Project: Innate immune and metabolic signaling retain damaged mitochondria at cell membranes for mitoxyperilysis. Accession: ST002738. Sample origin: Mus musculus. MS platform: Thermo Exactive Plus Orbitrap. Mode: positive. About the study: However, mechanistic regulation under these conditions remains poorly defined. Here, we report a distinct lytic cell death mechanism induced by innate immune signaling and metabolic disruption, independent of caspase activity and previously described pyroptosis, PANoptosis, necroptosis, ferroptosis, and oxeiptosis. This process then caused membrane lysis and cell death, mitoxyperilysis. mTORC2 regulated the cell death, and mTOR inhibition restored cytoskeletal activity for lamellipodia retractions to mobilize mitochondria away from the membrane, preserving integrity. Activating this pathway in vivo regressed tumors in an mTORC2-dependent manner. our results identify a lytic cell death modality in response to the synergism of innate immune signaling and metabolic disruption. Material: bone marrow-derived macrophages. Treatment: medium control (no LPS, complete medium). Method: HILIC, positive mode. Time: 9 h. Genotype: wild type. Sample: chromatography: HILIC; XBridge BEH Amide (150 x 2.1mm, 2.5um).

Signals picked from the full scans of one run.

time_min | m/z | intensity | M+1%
14.09 | 285.0462 | 2.3e6 | -
14.09 | 287.0433 | 1.5e6 | -
14.09 | 283.0492 | 1.4e6 | -
14.09 | 289.0403 | 4.8e5 | -
14.09 | 188.0947 | 4.2e5 | -
14.09 | 179.1308 | 2.7e5 | -
14.13 | 342.0433 | 2.7e6 | -
14.13 | 155.1178 | 1.3e6 | 9
14.13 | 181.0374 | 1.2e6 | -
14.13 | 87.0916 | 1.2e6 | -
14.13 | 102.0913 | 7.9e5 | -
14.13 | 232.0432 | 4.9e5 | -
14.13 | 230.0461 | 3.8e5 | -
14.13 | 114.0661 | 3.4e5 | -
14.13 | 284.0981 | 2.7e5 | -
14.13 | 71.0370 | 2.6e5 | -
14.13 | 105.0900 | 2.5e5 | -
14.13 | 533.8571 | 2.4e5 | -
14.13 | 341.0434 | 1.9e5 | -
14.13 | 554.0551 | 1.9e5 | -
14.17 | 302.1953 | 2.5e6 | -
14.17 | 334.1123 | 1.9e6 | 17
14.17 | 118.1226 | 7.7e5 | -
14.17 | 344.0403 | 5.6e5 | -
14.17 | 862.6210 | 5.0e5 | -
14.17 | 461.2530 | 3.1e5 | -
14.17 | 141.1022 | 3.0e5 | -
14.17 | 515.1688 | 2.5e5 | -
14.17 | 844.6103 | 1.8e5 | -
14.21 | 715.0614 | 2.5e6 | -
14.21 | 132.0807 | 2.1e6 | 9
14.21 | 150.1124 | 1.4e6 | -
14.21 | 391.0524 | 1.2e6 | -
14.21 | 170.0599 | 1.0e6 | -
14.21 | 719.0556 | 6.7e5 | -
14.21 | 208.0635 | 6.4e5 | -
14.21 | 496.1653 | 6.2e5 | -
14.21 | 389.0553 | 5.7e5 | -
14.21 | 73.0760 | 5.1e5 | -
14.21 | 415.2105 | 2.8e5 | -
14.21 | 298.9885 | 2.8e5 | -
14.21 | 291.6393 | 2.4e5 | -
14.21 | 552.0595 | 2.2e5 | -
14.21 | 86.0600 | 2.2e5 | -
14.21 | 397.0435 | 2.1e5 | -
14.21 | 115.0538 | 2.1e5 | -
14.21 | 179.0636 | 1.8e5 | -
14.25 | 446.0528 | 2.1e6 | -
14.25 | 444.0557 | 2.0e6 | -
14.25 | 231.1698 | 1.6e6 | 13
14.25 | 717.0585 | 1.6e6 | -
14.25 | 448.0498 | 1.4e6 | -
14.25 | 709.0702 | 1.4e6 | 11
14.25 | 393.0495 | 1.1e6 | -
14.25 | 129.1021 | 1.0e6 | -
14.25 | 131.1178 | 9.2e5 | -
14.25 | 77.0383 | 7.8e5 | -
14.25 | 93.0698 | 7.3e5 | -
14.25 | 395.0465 | 7.0e5 | -
14.25 | 442.0586 | 6.9e5 | -
14.25 | 120.0461 | 6.8e5 | -
14.25 | 497.0589 | 6.5e5 | -
14.25 | 115.9574 | 6.3e5 | -
14.25 | 296.9927 | 6.2e5 | -
14.25 | 157.0760 | 6.2e5 | -
14.25 | 130.0650 | 6.0e5 | -
14.25 | 119.0729 | 5.5e5 | -
14.25 | 143.0727 | 4.9e5 | -
14.25 | 160.0755 | 4.4e5 | -
14.25 | 156.9839 | 4.3e5 | -
14.25 | 239.2477 | 4.2e5 | -
14.25 | 189.0677 | 3.8e5 | -
14.25 | 206.0939 | 3.7e5 | -
14.25 | 140.0018 | 3.2e5 | -
14.25 | 142.0650 | 3.0e5 | -
14.25 | 503.0503 | 2.8e5 | -
14.25 | 126.0218 | 2.7e5 | -
14.25 | 129.1385 | 2.7e5 | -
14.25 | 553.0582 | 2.5e5 | -
14.25 | 221.0917 | 2.4e5 | -
14.25 | 115.1229 | 2.4e5 | -
14.25 | 132.9839 | 2.0e5 | -
14.25 | 190.0529 | 1.9e5 | -
14.25 | 227.0788 | 1.9e5 | -
14.29 | 107.0490 | 1.4e6 | -
14.29 | 121.0777 | 1.3e6 | -
14.29 | 167.0833 | 1.3e6 | 11
14.29 | 91.0540 | 1.1e6 | -
14.29 | 261.9746 | 7.4e5 | -
14.29 | 190.0860 | 6.6e5 | -
14.29 | 191.0483 | 5.2e5 | -
14.29 | 121.0646 | 4.2e5 | -
14.29 | 165.0213 | 4.2e5 | -
14.29 | 127.0865 | 4.0e5 | -
14.29 | 148.0755 | 3.9e5 | -
14.29 | 79.0541 | 3.7e5 | -
14.29 | 371.3145 | 3.4e5 | -
14.29 | 157.0130 | 3.2e5 | -
14.29 | 301.0047 | 2.9e5 | -
14.29 | 203.0812 | 2.8e5 | -
14.29 | 104.0617 | 2.3e5 | -
14.29 | 117.0572 | 2.3e5 | -
14.29 | 294.9923 | 2.2e5 | -
14.29 | 178.0160 | 2.2e5 | -
14.29 | 423.0606 | 2.2e5 | -
14.29 | 247.0932 | 2.0e5 | -
14.29 | 74.0235 | 1.9e5 | -
14.29 | 175.0575 | 1.9e5 | -
14.29 | 153.0756 | 1.8e5 | -
14.33 | 146.1651 | 1.5e6 | -
14.33 | 88.0756 | 1.4e6 | -
14.33 | 282.0263 | 1.3e6 | 12
14.33 | 255.9815 | 1.3e6 | -
14.33 | 299.0083 | 6.5e5 | -
14.33 | 120.1152 | 6.1e5 | -
14.33 | 166.1422 | 4.9e5 | -
14.33 | 257.9787 | 3.6e5 | -
14.33 | 105.0698 | 3.5e5 | -
14.33 | 166.0286 | 2.3e5 | -
14.33 | 117.9544 | 2.2e5 | -
14.33 | 99.0440 | 1.9e5 | -
14.33 | 142.0321 | 1.8e5 | -
14.33 | 120.0955 | 1.8e5 | -
14.36 | 134.1174 | 1.2e6 | -
14.36 | 245.0585 | 9.5e5 | -
14.36 | 236.0946 | 5.9e5 | -
14.36 | 146.9802 | 4.4e5 | -
14.36 | 389.0760 | 4.4e5 | -
14.36 | 506.2423 | 4.2e5 | -
14.36 | 707.0732 | 3.5e5 | -
14.36 | 800.9654 | 3.3e5 | -
14.36 | 166.0633 | 2.0e5 | -
14.36 | 268.1034 | 2.0e5 | -
14.36 | 165.1394 | 2.0e5 | -
14.36 | 158.0963 | 1.9e5 | -
14.36 | 337.1416 | 1.8e5 | -
14.40 | 295.1643 | 1.9e6 | -
14.40 | 192.0686 | 1.9e6 | 7
14.40 | 133.0988 | 1.1e6 | -
14.40 | 801.9733 | 8.0e5 | 75
14.40 | 814.9816 | 7.9e5 | 80
14.40 | 176.0374 | 6.1e5 | -
14.40 | 132.0621 | 5.3e5 | -
14.40 | 189.0576 | 5.1e5 | -
14.40 | 120.0112 | 4.9e5 | -
14.40 | 147.0106 | 4.1e5 | -
14.40 | 773.9423 | 3.8e5 | -
14.40 | 209.0918 | 3.5e5 | -
14.40 | 86.0751 | 3.4e5 | -
14.40 | 158.1650 | 2.7e5 | -
14.40 | 90.0549 | 2.6e5 | -
14.40 | 128.0527 | 2.6e5 | -
14.40 | 154.0836 | 2.4e5 | -
14.40 | 391.0721 | 2.2e5 | -
14.40 | 242.0083 | 2.2e5 | -
14.40 | 104.0705 | 2.1e5 | -
14.40 | 136.0756 | 2.1e5 | -
14.40 | 721.0526 | 2.1e5 | -
14.40 | 825.9726 | 2.0e5 | -
14.40 | 123.0803 | 1.9e5 | -
14.40 | 353.0996 | 1.8e5 | -
14.44 | 263.0237 | 2.2e6 | -
14.44 | 292.1018 | 2.0e6 | 10
14.44 | 786.8864 | 1.7e6 | 78
14.44 | 122.0810 | 1.5e6 | -
14.44 | 72.0808 | 1.5e6 | -
14.44 | 144.0654 | 1.2e6 | -
14.44 | 222.0968 | 1.1e6 | -
14.44 | 223.9946 | 8.7e5 | -
14.44 | 126.0549 | 7.9e5 | -
14.44 | 113.1072 | 7.8e5 | -
14.44 | 227.9905 | 7.3e5 | -
14.44 | 355.0919 | 7.3e5 | -
14.44 | 678.9005 | 6.9e5 | 93
14.44 | 750.9209 | 6.6e5 | 70
14.44 | 118.0862 | 6.3e5 | -
14.44 | 265.0208 | 6.0e5 | -
14.44 | 168.0653 | 6.0e5 | -
14.44 | 269.0168 | 5.3e5 | -
14.44 | 433.2469 | 5.3e5 | -
14.44 | 369.1507 | 5.0e5 | -
14.44 | 70.0651 | 4.9e5 | -
14.44 | 357.0879 | 4.6e5 | -
14.44 | 88.0635 | 4.3e5 | -
14.44 | 520.5081 | 4.1e5 | -
14.44 | 841.9398 | 3.8e5 | 71
14.44 | 145.1698 | 3.4e5 | -
14.44 | 221.0005 | 3.3e5 | -
14.44 | 778.9010 | 3.1e5 | 78
14.44 | 294.2266 | 2.7e5 | -
14.44 | 186.9298 | 2.6e5 | -
14.44 | 84.0443 | 2.3e5 | -
14.44 | 788.4585 | 2.2e5 | -
14.44 | 262.0268 | 2.2e5 | -
14.44 | 128.1181 | 2.1e5 | -
14.44 | 289.0684 | 2.0e5 | -
14.48 | 144.9820 | 1.0e6 | -
14.48 | 85.0284 | 6.4e5 | -
14.48 | 184.9328 | 4.4e5 | -
14.48 | 815.9859 | 4.0e5 | 49
